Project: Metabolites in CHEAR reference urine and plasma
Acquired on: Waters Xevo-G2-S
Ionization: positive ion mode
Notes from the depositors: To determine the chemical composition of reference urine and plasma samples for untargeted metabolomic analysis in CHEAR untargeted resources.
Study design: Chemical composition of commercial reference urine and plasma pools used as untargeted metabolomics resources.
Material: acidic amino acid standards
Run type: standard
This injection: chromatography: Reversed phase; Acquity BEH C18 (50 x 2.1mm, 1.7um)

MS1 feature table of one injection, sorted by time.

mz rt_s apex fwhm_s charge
114.970 169 6.8e2 8 -
559.292 169 6.1e2 11 -
296.014 169 4.8e2 14 -
297.608 169 4.7e2 9 -
397.184 169 3.8e2 12 -
1133.464 169 3.2e2 11 -
600.232 169 3.0e2 15 -
301.522 169 2.6e2 8 -
386.968 169 2.5e2 9 -
118.070 169 1.9e2 19 -
172.115 170 1.5e3 22 -
255.016 170 1.2e3 30 -
350.998 170 8.6e2 19 -
115.056 170 3.6e2 23 -
503.117 170 3.0e2 19 -
304.886 170 2.6e2 6 -
349.176 171 1.6e3 4 -
271.044 171 1.5e3 4 -
579.281 171 1.3e3 8 -
312.007 171 8.7e2 7 -
1134.552 171 8.1e2 7 -
340.959 171 6.6e2 17 -
257.015 171 5.2e2 11 -
525.110 171 4.3e2 16 -
276.046 171 3.5e2 10 -
102.026 171 3.4e2 16 -
239.037 171 3.2e2 13 -
141.978 171 3.0e2 14 -
278.891 171 2.6e2 18 -
1113.559 172 1.5e3 8 -
139.990 172 1.4e3 27 -
274.025 172 9.0e2 16 -
594.221 172 4.6e2 12 -
138.989 172 4.2e2 39 -
377.053 172 3.5e2 7 -
557.173 172 3.4e2 22 -
502.115 172 3.4e2 9 -
183.018 172 2.4e2 14 -
1133.502 173 8.1e2 7 -
1134.577 173 5.8e2 11 -
168.084 173 5.3e2 9 -
280.097 173 5.2e2 11 -
135.994 173 4.6e2 15 -
388.037 173 4.4e2 10 -
575.753 173 4.1e2 7 -
597.064 173 3.9e2 40 -
184.961 173 3.3e2 8 -
292.019 173 3.3e2 12 -
1113.481 173 2.7e2 10 -
296.858 173 2.4e2 10 -
188.125 173 2.0e2 13 -
290.017 174 1.6e3 4 -
144.990 174 5.8e2 7 -
195.526 174 5.5e2 23 -
196.511 174 4.6e2 8 -
276.056 174 4.0e2 15 -
580.249 174 3.7e2 9 -
238.056 174 3.4e2 7 -
225.914 174 3.1e2 11 -
96.962 174 2.9e2 19 -
174.960 175 4.4e2 10 -
186.983 175 4.1e2 14 -
341.968 175 3.4e2 11 -
217.103 175 2.8e2 8 -
158.097 175 2.5e2 13 -
273.045 176 1.2e3 23 -
184.983 176 5.9e2 12 -
525.098 176 4.2e2 12 -
1112.458 176 4.2e2 6 -
172.074 176 3.3e2 12 -
288.928 176 3.2e2 8 -
523.087 176 3.1e2 9 -
170.117 176 3.0e2 7 -
280.054 176 2.9e2 7 -
372.064 178 1.0e3 14 -
159.970 178 5.5e2 6 -
184.031 178 3.8e2 11 -
327.977 178 3.7e2 14 -
502.127 178 3.4e2 15 -
186.023 178 3.3e2 17 -
301.530 178 3.3e2 24 -
1113.612 178 3.1e2 6 -
99.512 179 3.9e2 13 -
156.083 179 2.9e2 27 -
251.970 179 2.9e2 10 -
1150.487 179 2.8e2 14 -
392.033 179 2.7e2 14 -
391.078 180 4.5e2 8 -
1134.514 180 3.5e2 11 -
390.032 180 3.1e2 11 -
377.042 180 2.8e2 10 -
253.048 181 7.2e2 10 -
273.028 181 4.9e2 8 -
159.960 181 4.6e2 7 -
178.131 181 3.7e2 8 -
288.913 181 3.6e2 10 -
110.022 181 3.3e2 16 -
582.083 181 2.2e2 7 -
221.016 181 1.9e2 7 -
547.097 182 5.6e2 6 -
390.048 182 5.3e2 12 -
195.029 182 3.8e2 12 -
411.015 182 3.0e2 16 -
177.972 182 2.9e2 11 -
156.969 182 2.4e2 7 -
254.979 182 2.2e2 9 -
1111.599 183 9.7e2 6 -
271.028 183 8.8e2 8 -
176.973 183 5.4e2 12 -
252.010 183 5.3e2 8 -
569.082 183 4.5e2 11 -
280.092 183 4.1e2 8 -
144.994 183 3.5e2 12 -
145.075 183 2.6e2 5 -
292.030 183 2.3e2 5 -
547.079 183 2.1e2 10 -
194.116 184 1.2e3 35 -
312.005 184 6.9e2 12 -
154.058 184 4.5e2 25 -
275.042 184 4.3e2 12 -
130.964 184 3.9e2 14 -
176.953 184 3.5e2 15 -
598.069 184 3.2e2 13 -
1133.562 184 3.0e2 6 -
177.964 184 2.9e2 7 -
148.976 184 2.9e2 6 -
413.093 184 2.7e2 8 -
254.071 185 1.6e3 12 -
259.027 185 8.2e2 26 -
195.522 185 6.1e2 13 -
372.082 185 5.3e2 18 -
166.995 185 3.3e2 9 -
502.111 185 3.2e2 7 -
186.979 185 3.1e2 7 -
1113.516 185 2.9e2 8 -
196.518 185 2.4e2 8 -
269.984 185 1.4e2 6 -
292.023 186 3.0e2 6 -
350.958 186 2.8e2 11 -
279.059 186 2.2e2 7 -
353.994 186 1.8e2 10 -
141.965 187 5.2e2 12 -
144.985 187 5.1e2 11 -
278.523 187 4.5e2 8 -
297.042 187 3.9e2 21 -
125.967 187 3.0e2 11 -
275.059 188 9.7e2 9 -
311.999 188 7.2e2 28 -
184.145 188 5.9e2 5 -
237.019 188 5.4e2 7 -
557.187 188 3.5e2 9 -
569.053 188 2.8e2 5 -
191.048 188 1.9e2 15 -
501.120 189 1.5e3 10 1
141.960 189 9.7e2 25 -
390.068 189 4.5e2 18 -
146.058 189 4.4e2 13 -
372.049 189 2.6e2 6 -
154.065 190 9.9e2 16 -
276.054 190 5.1e2 6 -
159.965 190 4.6e2 17 -
196.523 190 3.4e2 7 -
195.542 190 3.3e2 10 -
194.022 190 3.1e2 11 -
582.091 190 2.9e2 6 -
255.064 190 2.1e2 8 -
174.958 191 6.5e2 7 -
312.017 191 4.9e2 11 -
391.069 191 4.2e2 26 -
579.283 191 4.1e2 10 -
186.985 191 3.9e2 17 -
114.970 191 3.4e2 8 -
239.052 191 2.9e2 10 -
556.342 191 2.5e2 8 -
290.016 192 1.1e3 8 -
184.033 192 4.1e2 11 -
376.929 192 3.9e2 7 -
579.241 192 3.8e2 6 -
171.993 192 3.7e2 9 -
195.035 192 3.1e2 7 -
386.957 192 2.6e2 7 -
236.930 192 2.1e2 6 -
556.210 193 1.7e3 6 -
194.112 193 1.1e3 7 -
327.983 193 5.2e2 12 -
236.941 193 5.1e2 7 -
1133.546 193 4.3e2 4 -
301.074 193 3.4e2 9 -
388.032 193 2.8e2 8 -
177.962 193 2.3e2 5 -
167.021 194 8.0e2 10 -
175.030 194 5.2e2 12 -
144.990 194 5.2e2 8 -
217.105 194 3.9e2 9 -
574.047 194 3.0e2 5 -
598.057 194 2.6e2 23 -
1113.564 196 1.3e3 5 1
501.113 196 1.2e3 10 -
172.122 196 6.1e2 6 -
139.979 196 5.1e2 15 -
297.613 196 4.8e2 8 -
547.088 196 3.5e2 11 -
154.989 196 2.7e2 6 -
158.099 196 1.7e2 8 -
312.012 197 8.3e2 8 -
259.039 197 7.1e2 8 -
556.156 197 6.4e2 6 -
194.523 197 4.8e2 36 -
1111.642 197 4.0e2 7 -
195.517 197 3.7e2 10 -
594.231 197 3.1e2 6 -
135.990 197 2.8e2 7 -
81.521 197 2.4e2 17 -
122.545 197 2.4e2 11 -
271.032 198 1.5e3 7 -
501.130 198 9.5e2 14 -
525.109 198 7.2e2 15 -
141.982 198 6.0e2 8 -
559.300 198 3.8e2 4 -
291.119 198 3.7e2 4 -
274.000 198 2.6e2 11 -
279.027 198 2.2e2 21 -
218.025 199 1.5e3 7 -
578.288 199 1.3e3 7 -
557.222 199 1.2e3 6 -
252.018 199 6.2e2 15 -
557.193 199 5.0e2 7 -
171.105 199 4.3e2 40 -
582.107 199 4.2e2 20 -
144.994 199 3.8e2 16 -
183.020 199 3.4e2 8 -
376.945 199 2.9e2 14 -
525.134 199 2.4e2 5 -
425.176 199 2.2e2 8 -
257.010 200 5.0e2 7 -
538.265 200 4.5e2 9 -
278.517 200 3.9e2 7 -
396.981 200 2.2e2 9 -
501.104 201 1.1e3 7 1
1134.535 201 1.1e3 15 -
252.025 201 8.9e2 24 -
184.986 201 7.8e2 20 -
274.023 201 7.8e2 8 -
275.060 201 7.3e2 15 -
341.959 201 4.4e2 20 -
1135.522 201 4.2e2 15 -
158.944 201 4.1e2 15 -
1113.482 201 3.6e2 11 -
585.059 201 2.5e2 8 -
157.088 202 9.4e2 13 -
195.521 202 5.4e2 9 -
569.057 202 3.8e2 8 -
184.535 202 3.8e2 10 -
288.916 202 3.6e2 10 -
520.325 202 3.5e2 6 -
250.078 202 2.8e2 24 -
112.077 203 8.5e2 8 -
280.099 203 4.5e2 10 -
236.937 203 4.4e2 10 -
397.179 203 3.4e2 10 -
503.114 203 3.3e2 14 -
556.032 203 3.2e2 34 -
391.089 203 3.2e2 19 -
141.985 204 8.7e2 15 -
251.062 204 8.4e2 8 -
312.019 204 5.6e2 17 -
1113.504 204 5.5e2 14 -
104.108 204 3.9e2 16 -
1135.564 204 3.8e2 13 -
184.028 204 3.5e2 5 -
523.091 204 3.5e2 8 -
176.956 204 3.3e2 4 -
110.017 204 3.0e2 9 -
556.350 205 5.4e2 13 -
194.025 205 4.4e2 8 -
502.122 205 4.3e2 9 -
171.149 205 3.9e2 14 -
137.966 205 3.8e2 9 -
580.255 205 3.4e2 9 -
1149.494 205 3.1e2 19 -
353.990 205 2.8e2 8 -
154.990 205 2.4e2 13 -
556.176 206 1.1e3 20 -
238.055 206 9.9e2 10 -
130.969 206 8.4e2 15 -
275.048 206 7.9e2 9 -
569.068 206 4.8e2 21 -
351.998 206 4.0e2 4 -
255.944 206 4.0e2 13 -
574.050 206 3.8e2 5 -
1149.525 206 3.4e2 9 -
503.139 206 2.2e2 9 -
569.098 206 2.1e2 8 -
1133.514 207 1.2e3 18 -
1113.551 207 1.2e3 21 1
556.162 207 8.2e2 11 1
178.127 207 6.3e2 11 -
297.033 207 5.5e2 6 -
236.077 207 5.5e2 30 -
157.092 207 4.6e2 5 -
274.017 207 4.4e2 14 -
396.987 207 4.1e2 13 -
182.520 207 3.8e2 12 -
291.027 207 3.3e2 18 -
557.227 208 1.5e3 8 -
1133.561 208 9.2e2 18 -
172.957 208 8.7e2 16 -
175.026 208 8.2e2 11 -
1133.496 208 7.9e2 15 -
575.252 208 6.0e2 5 -
138.988 208 5.1e2 8 -
597.070 208 5.0e2 17 -
125.975 208 5.0e2 6 -
156.077 208 4.8e2 13 -
176.972 208 4.0e2 19 -
186.984 208 3.6e2 8 -
600.237 208 3.4e2 11 -
1149.475 208 3.4e2 8 -
580.270 208 3.3e2 16 -
1113.578 209 1.0e3 25 -
255.016 209 9.3e2 8 -
340.967 209 6.1e2 8 -
582.097 209 5.3e2 12 -
257.008 209 5.3e2 20 -
183.015 209 3.6e2 12 -
600.249 209 3.1e2 13 -
195.122 209 2.9e2 7 -
292.021 209 2.8e2 17 -
496.928 209 2.6e2 11 -
269.979 209 2.5e2 8 -
184.535 209 2.3e2 8 -
525.092 209 2.3e2 11 -
381.985 209 1.9e2 9 -
1111.466 210 9.0e2 28 1
1134.514 210 7.0e2 19 -
557.207 210 6.9e2 13 -
386.964 210 4.5e2 14 -
99.509 210 3.7e2 8 -
146.065 210 3.4e2 10 -
97.990 210 3.1e2 6 -
601.021 210 2.9e2 10 -
158.938 210 2.5e2 6 -
391.072 211 4.8e2 7 -
280.102 211 4.3e2 8 -
336.020 211 3.7e2 29 -
195.545 211 3.4e2 16 -
342.951 211 2.8e2 13 -
306.895 211 2.8e2 10 -
378.929 211 2.7e2 11 -
594.240 211 2.7e2 7 -
186.540 212 1.0e3 24 -
157.089 212 8.5e2 5 -
184.990 212 7.0e2 5 -
579.239 212 6.7e2 14 -
388.039 212 5.2e2 12 -
141.976 212 4.4e2 14 -
166.998 212 3.8e2 25 -
575.753 212 3.8e2 15 -
575.263 212 3.7e2 18 -
174.946 212 2.7e2 8 -
252.028 213 1.5e3 8 -
259.029 213 1.1e3 16 -
273.033 213 8.8e2 8 -
351.985 213 4.8e2 7 -
146.057 213 4.6e2 16 -
280.094 213 4.6e2 7 -
135.994 213 4.0e2 13 -
598.048 213 2.4e2 9 -
141.959 214 1.3e3 21 -
175.033 214 6.5e2 15 -
559.289 214 5.2e2 21 -
556.142 214 4.7e2 8 -
138.992 214 3.8e2 6 -
341.967 214 3.5e2 9 -
278.883 214 3.3e2 7 -
1133.598 214 3.0e2 9 -
604.100 214 2.4e2 16 -
111.021 215 1.1e3 4 -
1134.559 215 7.5e2 24 -
390.085 215 4.4e2 21 -
104.110 215 4.3e2 5 -
327.977 215 4.2e2 26 -
254.976 215 3.9e2 5 -
392.041 215 3.5e2 12 -
376.940 215 3.4e2 8 -
598.076 215 3.3e2 10 -
556.041 215 2.9e2 20 -
99.514 215 2.8e2 12 -
377.082 215 1.9e2 7 -
290.033 216 1.3e3 8 -
194.108 216 6.0e2 18 -
186.536 216 5.0e2 15 -
597.059 216 4.3e2 19 -
236.930 216 4.2e2 5 -
391.080 216 4.1e2 18 -
372.070 218 1.2e3 4 -
271.031 219 1.2e3 7 -
579.252 219 1.2e3 18 -
275.053 219 8.6e2 11 -
351.001 219 7.8e2 6 -
